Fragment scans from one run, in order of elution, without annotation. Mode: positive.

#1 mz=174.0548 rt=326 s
76.886	14
98.985	119
126.121	14
130.086	13
174.056	999

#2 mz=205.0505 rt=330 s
57.071	39
66.904	9
82.078	8
83.011	11
116.053	62
132.066	17
137.156	9
141.053	605
142.025	9
142.036	37
149.024	447
159.054	9
160.047	9
163.969	36
181.979	14
187.050	11
187.163	11
205.051	999

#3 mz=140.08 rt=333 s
56.966	83
67.055	13
71.953	50
74.097	111
95.061	17
98.976	625
99.979	17
105.001	12
116.987	683
117.990	15
134.997	584
136.001	18
140.082	999

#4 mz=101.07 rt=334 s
55.055	160
58.030	11
58.066	52
59.062	999
60.046	50
72.082	48
74.061	22
74.098	120
83.086	257
84.090	37
101.072	70

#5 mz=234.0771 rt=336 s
88.022	28
112.074	321
144.994	999
156.808	19
163.004	18
234.078	629

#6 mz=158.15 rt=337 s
58.066	770
95.995	107
98.976	232
116.973	999
116.987	239
132.154	125
134.960	125
134.997	238
152.970	468

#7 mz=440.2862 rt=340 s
59.050	157
67.011	34
75.920	30
89.060	69
103.040	47
103.076	999
111.118	65
121.086	46
147.102	55
153.128	291
165.087	38
171.138	71
197.154	176
207.123	45
211.252	35
215.163	41
226.199	36
259.190	86
347.245	663
348.247	87
359.246	313
377.255	504
423.260	161
423.331	39
440.288	327

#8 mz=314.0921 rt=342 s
80.088	26
91.055	292
92.059	47
97.029	583
103.040	26
136.062	999
143.016	41
143.026	28
149.024	118
164.057	32
179.038	36
296.082	140
314.093	506

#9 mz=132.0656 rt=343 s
58.066	23
60.046	999
68.051	45
70.030	15
70.066	11
72.039	13
72.046	68
72.082	20
73.029	123
84.045	15
85.029	41
86.061	43
88.077	16
89.061	10
91.055	15
96.045	18
105.071	12
114.056	91
129.012	10
132.066	339

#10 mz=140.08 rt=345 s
53.004	6
56.966	45
67.055	14
68.050	6
69.071	10
71.953	26
74.097	52
88.965	7
98.976	363
116.987	440
121.929	7
132.898	7
134.997	307
140.082	999

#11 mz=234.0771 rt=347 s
103.040	61
112.074	380
144.993	999
173.813	31
204.837	29
234.078	734

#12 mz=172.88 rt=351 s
70.023	236
82.114	233
89.072	999
90.075	324
100.110	283

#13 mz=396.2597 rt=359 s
59.050	297
87.045	51
103.040	56
103.076	170
111.118	67
147.102	281
151.097	65
153.128	310
163.097	63
171.139	144
174.005	33
197.155	90
259.190	50
303.218	999
308.990	41
315.217	202
333.229	481
379.235	48
396.260	66

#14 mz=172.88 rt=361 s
89.072	999
104.144	454

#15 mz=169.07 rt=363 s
61.080	59
83.023	242
109.038	325
124.078	62
149.903	52
169.071	999

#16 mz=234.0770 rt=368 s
50.021	22
50.037	23
74.009	28
88.022	44
103.040	44
112.074	261
144.993	999
234.078	594

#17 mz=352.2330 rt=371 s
59.050	14
61.045	15
72.064	15
87.954	18
103.040	27
103.076	216
153.128	109
171.139	22
249.738	15
259.191	999
260.195	65
272.877	18
289.202	126
308.693	15
335.206	33

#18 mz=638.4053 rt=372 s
134.061	793
135.064	14
151.064	14
152.071	999
153.075	35
175.149	10
187.149	12
205.159	17
223.170	15
423.327	11
441.337	11
638.407	406

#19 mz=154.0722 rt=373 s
95.061	44
109.052	23
126.078	731
127.082	13
131.962	11
136.040	10
136.062	231
137.046	19
149.972	16
154.073	999

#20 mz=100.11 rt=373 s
55.055	412
56.059	14
56.966	74
57.046	332
58.030	36
58.049	17
59.061	999
60.046	33
71.953	21
72.045	24
72.082	55
81.046	24
82.054	298
83.057	20
83.086	934
84.090	19
100.113	271

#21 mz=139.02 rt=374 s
56.966	41
69.009	999
69.071	13
83.086	15
89.058	14
95.061	14
96.020	199
97.066	11
98.976	310
105.864	11
116.987	359
134.997	256

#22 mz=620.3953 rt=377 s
134.061	770
135.064	16
147.118	12
152.071	999
153.074	35
157.102	10
205.160	44
423.325	11
433.311	10
620.396	331

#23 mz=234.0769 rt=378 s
61.012	44
88.022	45
107.968	39
112.074	396
144.994	999
187.148	38
234.078	754

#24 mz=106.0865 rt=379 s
58.066	935
59.070	17
62.061	18
88.077	86
89.084	129
106.087	999

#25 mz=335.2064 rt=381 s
59.050	120
62.890	20
69.071	44
89.061	33
95.087	17
103.040	40
103.076	619
116.044	17
125.133	21
135.117	16
153.128	286
171.139	36
215.166	19
259.191	999
260.195	73
271.191	82
289.202	38

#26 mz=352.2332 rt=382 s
59.050	43
69.071	15
103.040	13
103.076	358
119.071	14
135.117	14
153.128	152
165.076	11
171.138	53
197.155	13
212.830	11
259.191	999
260.195	89
271.192	63
289.202	206
317.197	42
335.209	62

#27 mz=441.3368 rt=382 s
93.071	21
95.087	66
100.113	26
105.071	17
107.087	28
107.968	28
109.102	21
119.086	62
121.102	33
133.102	68
134.060	17
135.118	18
145.102	31
147.117	31
149.134	27
159.118	30
161.133	26
173.133	98
174.156	17
175.149	92
183.117	27
185.133	124
187.149	148
199.149	172
200.153	20
201.165	36
203.144	226
205.159	192
223.152	18
223.170	136
251.181	18
253.196	30
405.318	81
423.328	613
424.329	100
441.338	999

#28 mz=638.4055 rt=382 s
106.066	10
134.061	776
135.064	25
152.071	999
153.075	37
175.148	16
187.148	17
205.159	28
223.170	21
231.138	16
423.327	17
441.340	11
451.321	15
469.332	19
638.407	373

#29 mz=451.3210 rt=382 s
81.071	19
95.086	31
107.087	24
109.102	19
119.087	26
121.102	16
133.102	16
134.061	18
145.102	54
147.117	106
149.134	19
152.072	15
157.102	22
159.118	24
161.133	25
173.133	25
175.149	44
177.164	23
185.134	56
187.149	67
199.150	21
201.165	16
203.145	22
205.160	191
213.128	79
213.164	18
215.144	27
227.144	29
229.160	19
231.139	91
375.264	17
403.305	14
405.316	21
423.328	25
433.312	188
451.322	999

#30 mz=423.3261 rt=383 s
61.910	10
81.071	19
93.072	11
93.116	10
95.087	21
109.102	19
119.086	41
121.102	13
133.102	16
134.061	12
135.118	15
147.118	55
149.133	20
157.102	20
159.118	20
161.134	11
162.193	14
173.133	37
175.149	46
177.165	20
183.118	15
185.133	50
187.149	59
199.149	66
201.164	19
203.144	88
205.159	98
213.165	12
331.696	11
347.273	14
405.317	134
406.321	24
423.327	999

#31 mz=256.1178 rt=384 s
56.051	17
60.046	999
72.045	16
90.056	110
137.060	36
177.055	34
191.071	11
220.097	10
238.108	16
256.119	259

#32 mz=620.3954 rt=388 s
134.061	839
135.064	27
147.117	23
151.064	14
152.071	999
153.075	26
205.159	45
405.317	13
433.313	25
451.323	16
620.397	355

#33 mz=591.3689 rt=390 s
93.071	125
95.086	157
105.034	329
107.086	115
109.102	132
111.081	80
119.086	111
121.102	79
145.102	164
147.117	133
173.133	82
175.148	128
185.133	113
187.149	299
189.164	106
199.149	166
203.144	177
205.159	443
213.128	87
215.143	83
223.170	449
227.144	453
229.158	84
231.139	184
231.174	107
249.186	85
315.232	111
349.181	93
405.316	80
423.328	212
433.312	152
441.338	158
451.323	327
469.333	559
573.358	89
591.370	999

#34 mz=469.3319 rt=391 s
95.087	32
107.086	31
109.102	22
119.086	30
121.102	21
133.102	32
145.102	40
147.117	45
157.102	21
159.118	31
161.133	22
173.133	44
175.149	62
177.165	25
185.133	46
187.149	98
199.149	27
201.165	23
203.144	54
205.159	191
213.128	90
215.143	28
223.170	193
227.144	50
229.160	28
231.139	155
231.176	27
375.270	24
409.312	22
415.300	21
423.327	41
433.311	69
441.338	26
451.322	203
452.326	23
469.333	999

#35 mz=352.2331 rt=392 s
59.050	55
69.071	16
81.071	21
87.045	27
95.086	15
103.040	19
103.076	498
104.080	20
111.118	23
119.071	19
135.117	20
153.128	196
165.077	16
171.139	45
197.154	27
213.149	15
215.165	23
259.191	999
260.195	86
271.191	78
289.202	295
290.205	33
317.196	34
335.208	80

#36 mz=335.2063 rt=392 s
55.019	10
59.050	114
69.071	39
71.087	11
81.071	36
83.086	10
87.045	36
89.061	15
93.071	12
95.087	11
103.040	35
103.076	723
104.080	20
107.071	15
109.102	17
111.118	46
119.071	30
123.116	10
135.117	43
151.113	11
153.128	342
154.131	19
167.107	12
169.123	17
171.139	57
197.154	35
215.165	33
259.191	999
260.195	75
271.192	93
289.202	92

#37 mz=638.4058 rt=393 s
134.061	756
135.064	23
151.064	13
152.071	999
153.075	33
175.149	13
187.149	16
203.144	11
205.159	26
223.170	19
231.139	12
423.327	13
441.340	11
451.324	18
469.333	20
638.408	354

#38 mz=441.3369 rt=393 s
81.071	37
93.071	18
95.086	60
107.086	41
107.967	99
109.102	34
119.086	62
121.102	39
133.102	56
145.102	63
147.118	20
157.102	41
159.118	34
161.133	31
163.149	34
171.118	49
173.133	70
175.149	122
177.164	34
185.133	143
187.149	140
189.165	19
199.149	207
201.165	66
203.144	257
205.160	154
207.176	17
213.165	35
223.170	172
253.196	50
267.213	17
405.317	96
423.327	569
424.007	16
424.331	69
441.338	999

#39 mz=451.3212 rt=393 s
81.071	23
95.086	44
107.087	33
109.102	39
111.081	36
119.086	59
121.102	40
133.102	19
145.102	52
147.117	102
149.134	45
157.102	20
159.118	41
161.133	42
173.133	23
175.149	51
177.165	54
183.118	19
185.134	44
187.148	86
201.165	21
203.144	38
205.159	228
206.163	18
213.128	128
215.144	35
227.144	55
231.138	112
231.175	17
375.269	17
405.318	49
415.301	19
423.328	55
433.312	171
434.317	46
451.322	999

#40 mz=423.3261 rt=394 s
81.071	17
83.050	42
95.086	34
105.071	10
107.086	15
109.102	12
112.013	8
119.086	34
121.102	14
133.102	17
135.117	11
145.102	16
147.118	35
149.133	16
157.102	8
159.118	27
161.133	15
163.015	9
173.133	37
175.149	39
185.134	46
187.149	42
199.149	61
201.165	30
203.144	70
205.159	68
213.165	12
253.196	11
267.211	7
347.274	11
387.310	10
405.318	124
406.321	14
423.327	999

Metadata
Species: Sphingomonas_sp
MS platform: Q Exactive
Preparation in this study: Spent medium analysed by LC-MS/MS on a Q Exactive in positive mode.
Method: Q Exactive, positive mode, LC-MS/MS
Treatment: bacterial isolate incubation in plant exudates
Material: spent medium
Strain: URHD0057
Dataset: Avena isolates exudates uptake
